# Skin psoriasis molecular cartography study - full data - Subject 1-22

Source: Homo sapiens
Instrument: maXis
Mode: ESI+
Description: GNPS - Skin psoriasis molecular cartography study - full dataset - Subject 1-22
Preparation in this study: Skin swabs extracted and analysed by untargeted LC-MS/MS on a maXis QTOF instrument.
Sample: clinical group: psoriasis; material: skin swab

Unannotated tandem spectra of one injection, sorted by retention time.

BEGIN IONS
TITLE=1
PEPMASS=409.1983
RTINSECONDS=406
409.2001 999
367.2410 108
165.1062 82
195.0915 82
165.0655 80
407.3013 80
154.9805 78
389.3549 74
389.2168 67
177.1079 65
285.1186 42
391.3231 35
407.2178 30
407.2734 30
END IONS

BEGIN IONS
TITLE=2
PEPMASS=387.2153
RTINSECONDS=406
148.9903 999
385.2852 398
349.2053 171
97.0998 160
245.1806 110
168.0923 106
330.2750 77
166.9944 67
343.2372 63
369.2716 63
END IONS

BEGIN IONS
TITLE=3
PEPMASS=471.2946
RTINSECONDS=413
391.3345 999
177.1129 293
392.3396 283
167.1050 277
123.0826 221
137.0659 213
394.3537 183
195.1223 159
451.2955 156
117.0872 140
129.0884 129
289.1721 129
393.3506 127
89.0581 118
233.0767 116
452.3827 116
341.2066 113
385.3393 113
318.1259 110
285.2739 100
427.6543 100
171.0996 94
END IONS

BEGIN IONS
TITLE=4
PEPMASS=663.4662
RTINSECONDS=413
663.4654 999
283.2610 105
333.1852 36
184.0751 32
224.1677 31
133.0859 31
159.1426 29
221.1349 29
642.4796 29
305.1569 28
647.4343 28
200.0945 26
475.3448 25
109.1034 25
265.1679 24
393.3294 24
155.1087 23
243.1184 23
661.3892 23
284.2759 22
529.1121 22
646.4304 22
END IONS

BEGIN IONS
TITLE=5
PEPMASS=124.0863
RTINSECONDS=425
124.0870 999
124.0347 161
123.0934 44
124.1655 19
END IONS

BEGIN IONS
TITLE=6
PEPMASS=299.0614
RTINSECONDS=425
299.0595 999
267.0036 150
283.0208 144
282.0497 142
225.0406 84
183.0817 72
256.2580 72
257.2667 62
161.1322 61
240.0804 59
249.0010 58
266.0154 58
265.0207 54
259.2565 50
281.0575 50
283.2622 49
297.1053 48
223.0212 45
281.2233 44
226.0436 43
257.2475 43
283.0498 42
END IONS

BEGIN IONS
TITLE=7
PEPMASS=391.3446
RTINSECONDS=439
195.1221 999
177.1148 219
133.0802 210
89.0621 198
178.1094 137
196.1250 130
285.2755 91
179.1074 83
149.0300 80
191.1164 74
389.2366 68
197.2234 63
167.0295 62
351.1588 59
231.0955 57
139.1477 54
351.2794 54
210.1222 52
114.1326 46
85.0993 37
155.1729 35
END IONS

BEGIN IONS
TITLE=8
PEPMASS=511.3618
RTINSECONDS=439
511.3600 999
123.1183 66
453.3300 56
283.2603 53
208.1192 49
221.1342 48
234.9884 47
211.2448 45
173.1284 44
307.1580 44
95.0540 44
429.3507 42
343.3126 40
167.0718 39
212.0985 37
509.3533 36
210.1525 35
233.0323 35
439.3456 35
428.3511 34
299.3006 32
443.3447 31
END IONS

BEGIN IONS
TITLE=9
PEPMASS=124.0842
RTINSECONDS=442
124.0867 999
124.0368 227
123.0921 62
END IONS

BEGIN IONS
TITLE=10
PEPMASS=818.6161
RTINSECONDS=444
818.6179 999
133.0848 691
311.2951 346
221.1397 135
161.1121 133
299.2956 116
802.5917 111
143.1013 103
175.0964 100
801.6084 100
205.1259 99
437.2335 97
531.3389 95
283.1723 89
165.0797 86
167.1058 86
329.2213 86
629.4275 86
177.1087 85
239.1447 81
254.2066 81
535.3673 80
END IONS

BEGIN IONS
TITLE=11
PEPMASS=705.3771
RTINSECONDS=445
705.3843 999
579.9756 71
622.0298 60
603.4533 58
585.4373 55
518.2890 45
519.3315 44
510.4594 41
272.1046 39
89.0587 37
702.4930 35
207.1032 34
327.2090 34
196.0673 33
300.3061 31
495.1583 31
186.0849 31
415.2555 31
355.2225 30
449.3132 30
471.3057 30
221.1423 30
END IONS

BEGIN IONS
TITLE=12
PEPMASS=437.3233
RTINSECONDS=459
437.3227 999
89.0591 119
227.0838 113
221.1456 99
90.0610 87
253.1084 87
341.2621 86
168.0436 81
435.1975 78
393.1785 77
362.3361 75
135.1140 74
101.0699 72
289.2134 71
225.0739 65
147.0114 63
173.0882 62
357.3377 62
179.1018 59
268.2783 59
435.3287 51
357.1981 50
END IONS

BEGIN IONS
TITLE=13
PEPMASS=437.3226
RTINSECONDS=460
437.3244 999
266.1051 164
145.0745 155
125.0590 138
335.2116 126
307.0897 114
305.1534 112
435.2345 107
349.1642 100
435.2052 97
394.9388 95
258.1586 26
END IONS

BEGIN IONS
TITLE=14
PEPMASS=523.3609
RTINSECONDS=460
523.3649 999
521.3445 271
211.0942 73
267.1161 55
507.4273 55
313.2708 52
127.0383 43
486.3983 40
215.1866 39
125.0977 36
99.0756 34
246.1374 28
310.1210 26
221.1362 26
283.1885 25
441.3613 24
309.2794 23
126.0960 22
209.1061 22
227.1837 22
456.7547 18
257.8894 17
END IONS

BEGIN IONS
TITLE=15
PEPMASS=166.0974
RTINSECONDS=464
166.0956 999
125.0836 338
124.0874 154
148.0427 116
105.0360 102
126.0855 80
147.0882 80
END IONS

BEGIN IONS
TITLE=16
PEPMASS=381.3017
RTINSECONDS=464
381.2979 999
379.1660 46
207.1306 37
362.3317 35
308.1458 33
293.1569 32
305.2299 30
379.2273 30
379.2542 25
379.2047 22
240.2434 17
97.0607 16
267.1166 16
305.6917 11
END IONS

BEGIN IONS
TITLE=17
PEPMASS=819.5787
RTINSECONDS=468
819.5833 999
816.5713 47
311.2745 44
245.2034 42
816.6417 42
165.1299 38
303.9617 38
518.3207 38
309.1852 37
493.3634 37
549.3384 37
334.1768 36
560.3075 34
425.2762 33
387.1271 33
601.3916 31
185.1289 31
213.1183 31
343.2340 31
383.2827 30
544.1754 30
747.5953 29
END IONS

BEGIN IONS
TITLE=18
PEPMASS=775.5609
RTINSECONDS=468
775.5557 999
270.2431 247
628.5140 111
693.9828 63
271.2382 44
491.3399 42
341.3055 41
190.0640 41
561.9943 40
252.2325 38
467.9650 38
228.9205 36
629.5157 34
245.9344 34
304.9309 33
630.5141 33
177.1725 33
679.4695 33
93.0711 32
373.2212 32
349.1203 31
256.1422 31
END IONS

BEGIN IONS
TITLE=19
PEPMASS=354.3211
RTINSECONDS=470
331.3026 999
354.3202 901
332.3025 151
313.3013 90
147.0844 85
95.0159 65
317.1023 60
248.0829 59
135.0832 58
333.2945 57
145.1054 51
153.0984 50
314.2958 42
117.0705 40
349.2916 38
297.1321 37
167.1083 36
296.2952 36
332.2481 35
97.0416 34
171.1544 34
230.1418 34
END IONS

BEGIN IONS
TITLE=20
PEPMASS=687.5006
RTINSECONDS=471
687.4996 999
685.4658 73
175.1324 53
143.1056 49
141.1272 47
355.1565 47
172.0966 43
223.1269 42
313.2043 39
209.0366 38
456.3386 38
509.4057 36
265.1605 35
329.1616 35
389.2168 35
230.1211 34
355.2652 34
415.1768 33
650.9194 33
655.5177 33
362.2466 32
668.0377 32
END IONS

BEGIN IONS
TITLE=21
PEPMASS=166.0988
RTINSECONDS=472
166.1008 999
124.0854 480
125.0682 149
122.0686 142
109.0727 82
148.0894 69
153.1707 38
END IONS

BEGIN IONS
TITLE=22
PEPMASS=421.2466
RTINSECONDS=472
421.2493 999
309.1245 717
197.0000 336
133.0854 235
419.3742 166
310.1237 160
179.0738 156
259.2037 135
300.1505 135
187.1130 122
254.1438 120
197.9925 116
419.3512 109
117.0891 99
161.0387 95
185.1308 90
225.2553 90
214.1233 88
419.2746 84
195.1229 76
215.1842 71
379.1701 71
END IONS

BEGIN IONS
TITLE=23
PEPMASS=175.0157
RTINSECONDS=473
175.0146 999
151.9396 111
END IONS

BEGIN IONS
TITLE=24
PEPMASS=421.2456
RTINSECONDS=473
421.2487 999
196.9993 579
309.1210 384
419.3707 213
133.1068 186
296.3210 156
251.1029 129
259.2068 118
88.0484 114
225.2526 112
201.0356 106
419.2298 104
361.2773 95
405.3292 91
343.3286 89
300.0882 87
315.1789 74
185.1285 72
269.2782 70
399.2865 68
237.1063 66
363.3060 63
END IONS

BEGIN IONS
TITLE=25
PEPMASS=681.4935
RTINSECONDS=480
681.4940 999
133.0854 586
177.1120 579
377.2120 393
672.9813 292
221.1366 254
673.4861 247
675.4489 210
89.0582 207
166.0861 189
333.1928 185
421.2420 163
419.2195 131
679.4391 121
675.9645 118
117.0902 113
134.0902 108
97.1008 100
309.1858 98
341.3409 98
283.1727 96
265.1654 89
END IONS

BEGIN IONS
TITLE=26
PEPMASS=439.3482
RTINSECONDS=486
439.3545 999
115.0750 164
165.1285 160
133.1026 140
121.1054 133
157.0873 129
301.2132 117
437.2214 115
163.1590 105
259.2011 97
350.2977 91
419.3463 91
234.1587 89
93.0677 83
295.1622 83
175.1326 81
347.2818 81
312.2327 77
232.8216 75
247.0783 75
182.0898 73
233.1463 67
END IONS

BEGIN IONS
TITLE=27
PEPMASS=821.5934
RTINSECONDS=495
821.5958 999
429.2396 153
430.2483 90
817.6293 37
117.0917 34
818.6635 26
115.0728 22
819.6404 18
175.1289 16
431.3181 15
159.1346 15
335.1891 15
413.2750 15
806.5645 15
204.1495 15
231.1318 14
233.1802 14
105.0687 14
108.0834 14
432.1955 14
819.6035 13
197.0336 13
END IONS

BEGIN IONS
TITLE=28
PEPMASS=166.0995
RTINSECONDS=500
166.0962 999
124.0883 203
126.0545 46
149.0673 42
85.0438 40
125.0677 40
126.0874 39
125.0902 33
125.0296 29
127.1158 22
END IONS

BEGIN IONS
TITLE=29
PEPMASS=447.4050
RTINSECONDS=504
447.4033 999
195.1219 635
133.0869 266
177.1097 133
89.0543 108
156.1861 107
137.1358 98
303.1090 90
251.1851 84
84.0813 82
196.1201 79
444.3921 73
90.0613 65
151.0929 62
403.3716 60
239.1470 53
265.1030 50
347.3022 50
149.1225 33
END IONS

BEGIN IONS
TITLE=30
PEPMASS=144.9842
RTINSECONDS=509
144.9843 999
121.9659 324
104.0485 315
103.0507 124
END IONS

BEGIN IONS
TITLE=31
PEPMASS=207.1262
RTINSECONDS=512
207.1224 999
165.1126 189
150.0687 152
139.0884 85
166.0978 81
167.1041 74
130.0238 52
165.0762 52
END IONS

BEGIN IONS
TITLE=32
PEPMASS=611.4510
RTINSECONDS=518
611.4500 999
95.0834 38
425.3309 37
124.0819 36
293.1783 36
563.3947 36
252.1322 31
219.1627 30
161.1304 30
297.0639 29
429.3390 28
193.0690 28
384.1590 28
609.5090 28
175.1365 26
411.3993 26
423.3879 26
295.1220 25
417.2102 25
576.5518 25
309.1402 24
171.1281 23
END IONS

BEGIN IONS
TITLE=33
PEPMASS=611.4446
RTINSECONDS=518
611.4494 999
233.1774 46
173.1316 43
441.3000 43
609.5112 42
381.3032 38
608.5035 31
265.1825 30
293.1834 28
389.2396 27
425.0788 26
330.1617 26
553.7048 26
311.0676 24
362.8245 23
499.9024 23
609.4465 22
609.3668 21
255.1716 21
287.0897 20
298.0785 20
411.3628 20
END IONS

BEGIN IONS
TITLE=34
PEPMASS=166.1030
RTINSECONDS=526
124.0902 999
125.0674 381
107.0581 298
122.1008 276
END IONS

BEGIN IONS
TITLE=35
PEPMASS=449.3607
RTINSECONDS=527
449.3584 999
447.3321 134
217.1205 74
447.3035 61
149.0210 53
239.1442 51
171.1173 49
177.1270 47
340.2411 34
447.2112 28
END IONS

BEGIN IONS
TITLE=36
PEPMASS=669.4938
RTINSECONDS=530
669.4918 999
643.5828 325
644.5844 274
391.3073 76
171.0119 70
645.5880 70
137.0046 62
392.3005 62
153.0046 61
175.1329 49
154.0063 44
121.0127 43
272.1961 41
290.7333 40
227.1996 37
301.2263 36
647.5838 33
182.0788 32
667.5269 31
115.1086 31
189.1575 30
227.1294 30
END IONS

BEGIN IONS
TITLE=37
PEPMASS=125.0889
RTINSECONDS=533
125.0882 999
84.0494 44
95.9661 42
END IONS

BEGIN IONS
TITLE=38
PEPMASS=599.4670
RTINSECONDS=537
411.3629 999
412.3641 320
317.1745 86
413.3673 53
211.0972 18
329.3272 15
288.1559 15
433.3534 15
123.0331 15
313.1692 15
344.1896 15
110.0745 14
406.8760 14
411.5023 13
213.1649 13
425.1764 13
387.9754 12
549.4138 12
597.3914 12
209.1620 12
291.2133 12
233.1711 11
END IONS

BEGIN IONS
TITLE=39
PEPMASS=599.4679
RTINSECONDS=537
411.3620 999
412.3655 328
413.3707 103
317.1770 76
243.1847 24
295.1850 24
329.1606 23
389.2634 22
411.2339 22
410.7726 21
173.1343 21
101.0618 21
125.0966 21
388.8994 20
597.4791 20
296.1891 18
318.1763 18
317.1111 17
345.2072 17
455.1991 17
349.2504 16
240.1323 16
END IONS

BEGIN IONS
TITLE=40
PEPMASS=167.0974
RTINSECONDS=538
124.0883 999
167.0954 991
125.0885 211
85.0413 165
152.0045 111
151.0024 107
127.0723 104
125.0692 94
END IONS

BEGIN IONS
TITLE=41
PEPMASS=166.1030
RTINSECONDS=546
124.0863 999
END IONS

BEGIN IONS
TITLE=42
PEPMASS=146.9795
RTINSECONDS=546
146.9810 999
123.9654 866
104.0452 349
130.0255 228
105.0023 151
105.9561 103
122.9704 99
133.9595 63
END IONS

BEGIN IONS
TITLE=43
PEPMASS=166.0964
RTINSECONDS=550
166.0972 999
124.0844 161
120.0796 22
148.0856 18
END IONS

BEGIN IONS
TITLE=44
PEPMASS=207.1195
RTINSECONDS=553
165.1144 999
148.0820 285
166.0983 239
124.0881 198
136.0779 126
125.0724 124
149.0898 115
168.1046 98
178.0718 72
166.2022 56
168.1395 37
END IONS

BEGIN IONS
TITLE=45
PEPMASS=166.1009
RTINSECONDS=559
166.0980 999
124.0863 172
125.0764 32
148.0837 25
107.0631 6
END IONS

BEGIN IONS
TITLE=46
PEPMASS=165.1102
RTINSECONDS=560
124.0858 999
165.1092 659
148.0838 94
125.0860 92
END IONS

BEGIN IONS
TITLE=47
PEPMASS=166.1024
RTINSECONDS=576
124.0871 999
125.0753 278
107.0577 147
122.0691 140
97.0719 101
148.0912 88
108.0067 69
END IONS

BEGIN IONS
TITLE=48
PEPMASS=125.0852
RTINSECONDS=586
125.0853 999
108.0771 70
115.9648 66
END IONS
